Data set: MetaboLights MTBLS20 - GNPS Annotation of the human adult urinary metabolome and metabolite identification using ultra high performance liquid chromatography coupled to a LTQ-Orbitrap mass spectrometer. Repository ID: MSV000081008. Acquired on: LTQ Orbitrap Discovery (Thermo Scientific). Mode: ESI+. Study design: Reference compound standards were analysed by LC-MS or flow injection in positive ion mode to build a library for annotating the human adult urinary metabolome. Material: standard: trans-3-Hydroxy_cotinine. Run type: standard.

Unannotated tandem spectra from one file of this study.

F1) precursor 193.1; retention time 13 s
# S, 20-100%
134.1
# M, 5-20%
149.1, 193.1, 118.1, 189.1, 106.1
# W, 0-5%
189.1, 157.1, 162.1, 144.0

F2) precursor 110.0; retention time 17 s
# S, 20-100%
89.5, 83.0
# M, 5-20%
69.0, 98.5, 78.0, 80.5
# W, 0-5%
86.1, 86.1, 86.1

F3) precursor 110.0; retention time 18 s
# S, 20-100%
89.5, 83.0
# M, 5-20%
69.0, 98.5, 78.0, 80.5

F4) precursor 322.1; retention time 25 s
# S, 20-100%
322.1, 189.1
# M, 5-20%
201.4, 86.1, 316.8, 169.9, 193.7, 86.1, 322.1, 86.1

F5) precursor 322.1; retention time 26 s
# S, 20-100%
322.1, 189.1, 201.4, 80.5, 316.8
# M, 5-20%
169.9, 189.2, 193.7, 201.4, 204.3

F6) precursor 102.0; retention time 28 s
# S, 20-100%
61.0, 81.5, 80.5
# M, 5-20%
80.5, 70.0, 86.1, 86.1, 80.5, 53.8, 93.5

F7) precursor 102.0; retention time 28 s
# S, 20-100%
61.0, 81.5, 80.5
# M, 5-20%
80.5, 80.5, 70.0, 86.1, 86.1, 86.1, 86.0

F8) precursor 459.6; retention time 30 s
# S, 20-100%
189.1, 322.1, 201.4, 193.7, 316.8, 337.7, 201.4, 193.8, 397.1, 316.8

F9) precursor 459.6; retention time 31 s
# S, 20-100%
322.1, 189.1, 201.4, 169.9, 459.6, 397.3
# M, 5-20%
316.8, 189.2, 201.3, 189.1

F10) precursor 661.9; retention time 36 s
# S, 20-100%
189.1, 189.1, 201.4, 459.6, 337.7, 322.1, 643.2, 661.9, 316.8, 397.1

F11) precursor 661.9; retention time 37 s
# S, 20-100%
189.1, 459.6, 661.9, 643.2, 397.1, 322.1, 322.1, 201.4, 337.7, 540.5

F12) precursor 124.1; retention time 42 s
# S, 20-100%
124.1, 80.5
# M, 5-20%
86.1, 61.3, 115.2, 86.1, 93.5, 80.5, 84.4, 80.5

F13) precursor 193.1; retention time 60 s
# S, 20-100%
134.1, 189.1
# M, 5-20%
189.1, 149.1, 118.1, 193.1, 169.9, 80.5, 80.5, 106.1

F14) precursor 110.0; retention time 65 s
# S, 20-100%
89.5, 83.0
# M, 5-20%
98.5, 69.0, 78.0, 80.5
# W, 0-5%
80.5, 86.1, 86.1, 86.1

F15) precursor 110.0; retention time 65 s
# S, 20-100%
89.5, 83.0
# M, 5-20%
98.5, 69.0, 80.5, 78.0, 86.1
# W, 0-5%
86.1, 86.1

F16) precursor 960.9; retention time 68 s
# S, 20-100%
322.1, 960.9, 459.6
# M, 5-20%
961.1, 643.2, 397.1, 316.8, 661.9, 397.2, 774.8

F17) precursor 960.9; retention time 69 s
# S, 20-100%
322.1, 459.6, 397.1, 316.8
# M, 5-20%
337.7, 961.0, 661.9, 960.8, 391.2, 322.2

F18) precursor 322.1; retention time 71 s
# S, 20-100%
322.1, 189.1, 201.4, 215.6
# M, 5-20%
86.1, 86.1, 165.5, 176.5, 189.1, 322.0

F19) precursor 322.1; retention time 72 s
# S, 20-100%
322.1, 189.1, 201.4, 169.9
# M, 5-20%
316.8, 86.1, 86.1, 201.3, 204.3, 193.7

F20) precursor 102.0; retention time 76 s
# S, 20-100%
61.0, 81.5, 80.5
# M, 5-20%
70.0, 86.1, 86.1, 80.5, 80.5, 86.1, 93.5

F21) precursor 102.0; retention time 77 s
# S, 20-100%
61.0, 81.5, 80.5
# M, 5-20%
70.0, 82.2, 86.1, 86.1, 90.5, 86.5, 80.5

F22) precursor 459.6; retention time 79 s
# S, 20-100%
322.1, 189.1, 201.4, 459.6, 337.7, 316.8, 193.7, 304.0, 397.1, 136.7

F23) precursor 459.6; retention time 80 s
# S, 20-100%
189.1, 322.1, 193.7, 337.7, 316.8, 169.9, 201.4, 136.8, 215.6
# M, 5-20%
459.6

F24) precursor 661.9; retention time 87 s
# S, 20-100%
322.1, 189.1, 661.9, 201.4, 459.6
# M, 5-20%
316.8, 322.2, 397.1, 193.7, 189.1

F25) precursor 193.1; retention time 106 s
# S, 20-100%
193.1, 134.1, 189.1
# M, 5-20%
169.9, 86.1, 165.5, 86.1, 86.1, 149.1, 118.1

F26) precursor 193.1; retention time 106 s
# S, 20-100%
189.1, 134.1, 169.9, 189.1, 189.1, 80.5
# M, 5-20%
165.5, 86.1, 86.1, 189.2

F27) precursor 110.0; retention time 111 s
# S, 20-100%
89.5, 83.0
# M, 5-20%
98.5, 69.0, 80.5, 78.0
# W, 0-5%
86.1, 89.0, 80.5, 86.1

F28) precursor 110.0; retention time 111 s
# S, 20-100%
89.5, 83.0
# M, 5-20%
98.5, 69.0, 80.5, 78.0, 86.1, 86.1
# W, 0-5%
86.1, 80.5

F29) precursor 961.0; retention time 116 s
# S, 20-100%
322.1, 316.8, 661.9, 459.6
# M, 5-20%
961.3, 337.7, 397.4, 960.7, 397.1, 397.1

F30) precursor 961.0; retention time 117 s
# S, 20-100%
322.1, 960.9, 316.7, 337.7, 459.6, 316.8
# M, 5-20%
739.7, 661.9, 961.2, 397.1

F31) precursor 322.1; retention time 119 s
# S, 20-100%
189.1, 322.1, 201.4, 322.1, 316.8, 86.1, 136.8
# M, 5-20%
86.1, 201.3, 189.2

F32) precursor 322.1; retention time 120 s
# S, 20-100%
189.1, 80.5, 322.1, 193.7, 201.4
# M, 5-20%
189.1, 193.8, 193.6, 165.5, 169.9
